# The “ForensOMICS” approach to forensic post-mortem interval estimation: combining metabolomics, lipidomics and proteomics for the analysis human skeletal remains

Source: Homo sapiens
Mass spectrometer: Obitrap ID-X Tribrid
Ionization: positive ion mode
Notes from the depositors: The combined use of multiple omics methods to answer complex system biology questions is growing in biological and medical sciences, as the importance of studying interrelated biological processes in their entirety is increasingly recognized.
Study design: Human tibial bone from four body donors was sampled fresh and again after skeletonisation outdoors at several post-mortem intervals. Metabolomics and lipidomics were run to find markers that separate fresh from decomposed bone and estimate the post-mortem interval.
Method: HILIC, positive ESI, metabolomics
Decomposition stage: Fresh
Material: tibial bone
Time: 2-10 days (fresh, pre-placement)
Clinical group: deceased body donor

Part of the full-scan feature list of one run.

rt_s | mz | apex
534 | 402.2340 | 5.6e4
534 | 540.8880 | 5.2e4
534 | 828.8077 | 5.0e4
535 | 935.8019 | 4.8e4
536 | 279.1420 | 2.0e5
536 | 173.4618 | 1.8e5
536 | 217.1042 | 1.8e5
536 | 305.1564 | 1.5e5
536 | 437.2350 | 1.4e5
536 | 481.2611 | 1.4e5
536 | 261.1302 | 1.4e5
536 | 238.1156 | 1.3e5
536 | 370.2197 | 1.2e5
536 | 184.0939 | 1.2e5
536 | 194.0895 | 9.5e4
536 | 358.2193 | 9.4e4
536 | 267.1423 | 9.0e4
536 | 297.1526 | 7.4e4
536 | 252.1313 | 7.2e4
536 | 281.1578 | 6.9e4
536 | 556.3921 | 6.8e4
536 | 408.2216 | 6.5e4
536 | 441.2969 | 6.5e4
536 | 311.1319 | 6.1e4
536 | 396.2714 | 6.0e4
536 | 631.2799 | 4.9e4
536 | 282.1190 | 3.6e5
536 | 309.1526 | 3.4e5
536 | 477.2424 | 1.8e5
536 | 435.2320 | 1.7e5
536 | 226.9405 | 1.6e5
536 | 205.0691 | 1.6e5
536 | 287.1818 | 1.5e5
536 | 805.3441 | 1.4e5
536 | 376.1955 | 1.3e5
536 | 485.2825 | 1.0e5
536 | 226.1657 | 9.6e4
536 | 449.2114 | 9.2e4
536 | 393.2244 | 8.2e4
536 | 569.3129 | 6.8e4
536 | 613.3390 | 5.2e4
536 | 307.1369 | 5.1e4
536 | 499.2614 | 4.9e4
537 | 771.3506 | 1.2e5
537 | 131.0811 | 1.0e5
538 | 907.3254 | 1.9e5
538 | 941.3190 | 1.7e5
538 | 447.2320 | 9.3e4
538 | 737.3572 | 8.7e4
538 | 668.8683 | 7.0e4
538 | 508.2115 | 5.4e4
538 | 975.3125 | 1.9e5
538 | 489.2425 | 1.6e5
538 | 489.2061 | 1.5e5
538 | 560.2428 | 9.7e4
538 | 324.1634 | 9.5e4
538 | 280.1261 | 7.4e4
538 | 212.1001 | 6.4e4
539 | 736.8555 | 3.4e5
539 | 357.1530 | 2.0e5
539 | 173.4594 | 1.1e5
539 | 463.1907 | 5.0e4
539 | 253.1264 | 3.7e5
539 | 167.0786 | 2.3e5
539 | 873.3312 | 2.1e5
539 | 161.1029 | 1.9e5
539 | 839.3376 | 1.8e5
539 | 380.1903 | 1.7e5
539 | 393.2094 | 1.5e5
539 | 140.0678 | 1.4e5
539 | 349.1828 | 1.3e5
539 | 518.2689 | 1.3e5
539 | 688.3011 | 1.1e5
539 | 273.0951 | 1.1e5
539 | 465.2473 | 9.4e4
539 | 525.2869 | 9.2e4
539 | 173.0780 | 9.0e4
539 | 272.1710 | 8.4e4
539 | 364.1950 | 7.8e4
539 | 323.1682 | 7.3e4
539 | 362.1794 | 7.2e4
539 | 394.1692 | 7.1e4
539 | 396.2351 | 6.8e4
539 | 334.1478 | 6.7e4
539 | 649.2902 | 6.4e4
539 | 482.1673 | 6.1e4
539 | 251.1124 | 5.5e4
539 | 548.2792 | 5.0e4
539 | 907.5082 | 4.9e4
540 | 299.2183 | 1.3e5
540 | 236.0999 | 1.1e5
540 | 265.1265 | 9.6e4
540 | 492.2534 | 8.4e4
540 | 188.1388 | 7.9e4
540 | 328.1965 | 5.2e4
540 | 420.2216 | 5.0e4
540 | 313.1976 | 9.4e4
540 | 333.2026 | 5.7e4
542 | 162.0497 | 8.2e4
542 | 440.2497 | 6.5e4
543 | 488.8713 | 1.3e5
543 | 420.8845 | 1.1e5
543 | 553.8527 | 9.5e4
543 | 556.8582 | 9.4e4
543 | 621.8400 | 9.1e4
543 | 624.8456 | 9.0e4
543 | 692.8329 | 8.9e4
543 | 760.8201 | 8.0e4
543 | 306.8937 | 7.3e4
543 | 352.8970 | 7.0e4
543 | 269.1713 | 5.0e4
543 | 272.1597 | 6.0e4
544 | 314.1339 | 7.2e4
544 | 463.1905 | 6.8e4
544 | 441.2085 | 4.9e4
544 | 130.1586 | 3.3e5
544 | 299.2183 | 1.4e5
544 | 333.1526 | 6.7e4
544 | 173.4621 | 6.6e4
544 | 513.3858 | 6.5e4
544 | 424.8963 | 6.0e4
544 | 218.9191 | 4.8e4
545 | 323.1681 | 1.5e5
545 | 301.1863 | 7.9e4
547 | 414.2343 | 6.0e4
547 | 141.0767 | 5.4e4
547 | 145.0967 | 2.7e5
547 | 451.2270 | 8.8e4
547 | 429.2447 | 5.8e4
547 | 857.5959 | 5.6e4
547 | 309.1525 | 5.6e4
548 | 117.1382 | 2.2e5
548 | 111.0913 | 9.7e4
548 | 186.2211 | 8.4e4
548 | 288.2022 | 6.0e4
548 | 371.2279 | 4.9e4
548 | 324.1633 | 4.8e4
548 | 296.0085 | 7.3e4
548 | 239.1108 | 7.1e4
548 | 491.2582 | 4.8e4
549 | 160.0341 | 1.6e5
549 | 492.2537 | 8.7e4
549 | 518.2684 | 7.5e4
549 | 336.1635 | 6.4e4
549 | 421.2167 | 4.9e4
550 | 273.1663 | 3.5e5
550 | 392.1903 | 2.1e5
550 | 182.0895 | 1.4e5
550 | 370.2083 | 1.1e5
550 | 271.1758 | 9.6e4
551 | 243.1445 | 2.4e5
551 | 380.1904 | 1.3e5
551 | 293.1577 | 8.7e4
551 | 448.1797 | 2.3e5
552 | 426.1980 | 2.2e5
552 | 520.2843 | 7.4e4
552 | 398.2875 | 6.7e4
552 | 498.3029 | 6.6e4
552 | 504.2536 | 6.5e4
552 | 836.0854 | 6.4e4
552 | 422.1642 | 5.4e4
552 | 343.1971 | 1.4e5
552 | 130.0859 | 6.6e4
552 | 391.1967 | 5.4e4
553 | 369.2131 | 1.8e5
553 | 212.9911 | 1.8e5
553 | 182.0807 | 1.1e5
553 | 348.9660 | 7.0e4
553 | 280.9784 | 5.7e4
553 | 188.1389 | 5.0e4
554 | 324.1635 | 4.8e4
555 | 126.0546 | 2.3e5
555 | 173.4607 | 1.5e5
555 | 226.0445 | 8.0e4
555 | 117.1382 | 1.7e5
555 | 400.2186 | 7.9e4
556 | 144.9817 | 1.4e5
556 | 242.1493 | 1.2e5
556 | 314.1814 | 6.9e4
556 | 411.2347 | 5.9e4
557 | 433.2163 | 5.3e4
558 | 362.1795 | 2.0e5
558 | 340.1975 | 1.7e5
558 | 141.0654 | 8.0e4
558 | 196.1052 | 4.9e4
559 | 187.1072 | 2.8e5
559 | 173.4623 | 6.8e4
562 | 245.1489 | 1.0e5
562 | 513.2291 | 9.4e4
562 | 213.1229 | 8.0e4
562 | 214.1293 | 1.7e5
562 | 129.1019 | 1.2e5
562 | 497.2711 | 9.7e4
562 | 524.2928 | 5.2e4
563 | 498.9004 | 1.2e5
563 | 220.9339 | 6.8e4
563 | 356.9089 | 5.4e4
564 | 430.9131 | 2.0e5
564 | 288.9212 | 1.9e5
564 | 362.9258 | 1.5e5
564 | 566.8871 | 7.9e4
564 | 424.8964 | 6.6e4
564 | 201.2401 | 5.0e4
565 | 442.1925 | 2.1e5
565 | 243.1445 | 1.5e5
565 | 329.1810 | 8.9e4
565 | 272.1709 | 7.1e4
565 | 529.2967 | 7.0e4
565 | 464.1743 | 5.7e4
565 | 265.1264 | 2.9e5
565 | 335.2181 | 2.5e5
565 | 509.9216 | 9.0e4
565 | 472.2754 | 8.4e4
565 | 238.1155 | 8.2e4
565 | 127.0862 | 5.3e4
565 | 491.3730 | 5.0e4
565 | 414.2339 | 5.0e4
566 | 498.2769 | 6.7e4
566 | 575.2896 | 6.4e4
566 | 194.0895 | 1.6e5
566 | 172.1076 | 7.2e4
567 | 398.0326 | 3.3e5
567 | 174.1232 | 3.1e5
567 | 228.1336 | 2.5e5
567 | 294.9996 | 2.0e5
567 | 463.9779 | 2.0e5
567 | 350.1792 | 1.8e5
567 | 251.0359 | 1.8e5
567 | 545.0283 | 1.3e5
567 | 393.2092 | 1.3e5
567 | 173.4621 | 1.2e5
567 | 244.2125 | 1.2e5
567 | 610.9734 | 1.2e5
567 | 169.1694 | 1.1e5
567 | 349.1826 | 1.0e5
567 | 755.5290 | 9.6e4
567 | 437.2348 | 9.4e4
567 | 577.2685 | 9.1e4
567 | 795.0558 | 8.8e4
567 | 400.2182 | 8.7e4
567 | 773.0746 | 8.4e4
567 | 670.0423 | 8.3e4
567 | 273.0177 | 8.2e4
567 | 525.2870 | 7.7e4
567 | 605.2996 | 7.4e4
567 | 481.2604 | 7.3e4
567 | 291.1419 | 7.0e4
567 | 839.0196 | 6.8e4
567 | 687.4304 | 6.7e4
567 | 638.4697 | 6.6e4
567 | 757.9690 | 6.3e4
567 | 709.4434 | 6.1e4
567 | 196.1051 | 5.9e4
567 | 577.3653 | 5.7e4
567 | 290.1702 | 5.6e4
567 | 328.1964 | 5.4e4
567 | 904.9652 | 4.8e4
568 | 420.0145 | 3.4e5
568 | 441.9963 | 2.6e5
568 | 523.0464 | 2.6e5
568 | 245.1601 | 2.1e5
568 | 108.0110 | 1.4e5
568 | 539.2444 | 1.2e5
568 | 588.9920 | 1.0e5
568 | 567.0098 | 9.5e4
568 | 817.0384 | 7.2e4
568 | 501.0646 | 6.2e4
568 | 735.9886 | 6.1e4
568 | 692.0240 | 5.9e4
568 | 861.0016 | 5.9e4
568 | 525.0426 | 5.2e4
568 | 267.1420 | 1.8e5
568 | 173.4601 | 1.8e5
568 | 242.1492 | 1.6e5
568 | 463.2269 | 1.2e5
568 | 139.1226 | 1.1e5
568 | 520.2110 | 9.8e4
568 | 531.9649 | 9.7e4
568 | 504.2530 | 9.6e4
568 | 467.2602 | 7.8e4
568 | 643.4043 | 7.1e4
568 | 578.0765 | 7.1e4
568 | 422.2004 | 6.7e4
568 | 224.0999 | 6.2e4
568 | 821.5675 | 5.9e4
568 | 563.0670 | 5.7e4
568 | 534.2637 | 5.5e4
568 | 416.1898 | 5.5e4
568 | 734.5187 | 5.0e4
568 | 727.0229 | 4.9e4
569 | 522.2631 | 2.4e5
569 | 384.9695 | 2.0e5
569 | 366.1743 | 1.6e5
569 | 427.2403 | 1.5e5
569 | 489.2422 | 1.2e5
569 | 770.0466 | 1.2e5
569 | 452.9564 | 1.2e5
569 | 520.9433 | 8.2e4
569 | 542.2904 | 6.9e4
569 | 599.9518 | 6.7e4
569 | 314.9073 | 6.4e4
569 | 784.4864 | 5.3e4
569 | 305.9598 | 3.5e5
569 | 335.1680 | 3.5e5
569 | 356.2033 | 2.5e5
569 | 637.4668 | 2.4e5
569 | 725.5189 | 2.4e5
569 | 593.4407 | 2.3e5
569 | 615.9549 | 2.0e5
569 | 272.1597 | 1.8e5
569 | 527.4011 | 1.6e5
569 | 748.0335 | 1.6e5
569 | 237.9725 | 1.4e5
569 | 505.2005 | 1.4e5
569 | 667.9786 | 1.3e5
569 | 689.9917 | 9.9e4
569 | 167.1538 | 9.7e4
569 | 405.1849 | 9.5e4
569 | 394.2081 | 9.2e4
569 | 665.4175 | 7.6e4
569 | 202.1180 | 7.2e4
569 | 478.2374 | 7.2e4
569 | 371.2398 | 6.7e4
569 | 295.1367 | 6.7e4
569 | 814.5731 | 6.5e4
569 | 471.2548 | 6.5e4
569 | 437.2111 | 6.2e4
569 | 548.3913 | 5.7e4
569 | 844.0817 | 5.5e4
569 | 500.2818 | 5.5e4
569 | 709.9451 | 5.4e4
569 | 197.6276 | 5.3e4
569 | 367.9307 | 5.1e4
569 | 582.0358 | 5.1e4
569 | 141.1382 | 4.9e4
570 | 117.1382 | 1.6e5
570 | 373.9477 | 1.4e5
570 | 441.9345 | 1.1e5
570 | 509.9215 | 1.1e5
570 | 483.2188 | 7.9e4
570 | 313.1861 | 6.6e4
570 | 246.1441 | 6.6e4
570 | 577.9090 | 5.6e4
572 | 430.9131 | 2.6e5
572 | 362.9258 | 2.1e5
572 | 336.1634 | 2.1e5
572 | 566.8871 | 1.2e5
572 | 294.9381 | 1.0e5
572 | 557.4117 | 1.0e5
572 | 535.3989 | 9.0e4
572 | 314.1814 | 8.7e4
572 | 835.5842 | 6.7e4
572 | 175.1072 | 6.0e4
572 | 668.4808 | 5.2e4
573 | 126.0546 | 2.3e5
573 | 236.1486 | 1.6e5
573 | 498.9004 | 1.5e5
573 | 143.0811 | 8.9e4
573 | 634.8743 | 6.1e4
573 | 488.8715 | 5.5e4
573 | 380.1904 | 5.2e4
573 | 702.8620 | 5.0e4
573 | 309.1526 | 4.9e4
573 | 158.9636 | 2.0e5
573 | 281.9037 | 9.4e4
573 | 420.8845 | 7.4e4
573 | 124.0866 | 4.9e4
573 | 352.8970 | 4.8e4
576 | 703.5058 | 2.3e5
576 | 659.4798 | 2.3e5
576 | 549.4145 | 1.8e5
576 | 564.3575 | 1.3e5
576 | 667.4770 | 1.2e5
576 | 608.3837 | 1.1e5
576 | 579.4249 | 1.1e5
576 | 712.0044 | 1.1e5
576 | 645.9655 | 1.0e5
576 | 813.5702 | 9.9e4
576 | 173.4602 | 9.2e4
576 | 733.5165 | 8.7e4
576 | 433.2828 | 5.9e4
576 | 594.4435 | 5.7e4
576 | 343.1969 | 5.3e4
577 | 476.3057 | 2.3e5
577 | 681.4925 | 2.2e5
577 | 623.4510 | 1.4e5
577 | 216.9221 | 1.1e5
577 | 146.9799 | 1.1e5
577 | 243.1444 | 1.1e5
577 | 186.1343 | 9.9e4
577 | 281.1000 | 8.8e4
577 | 696.4359 | 7.1e4
577 | 579.2848 | 6.7e4
577 | 306.8937 | 6.4e4
577 | 621.3909 | 6.3e4
577 | 557.9133 | 6.0e4
577 | 230.1968 | 5.5e4
577 | 302.1702 | 5.4e4
577 | 948.7172 | 5.4e4
577 | 904.6902 | 5.3e4
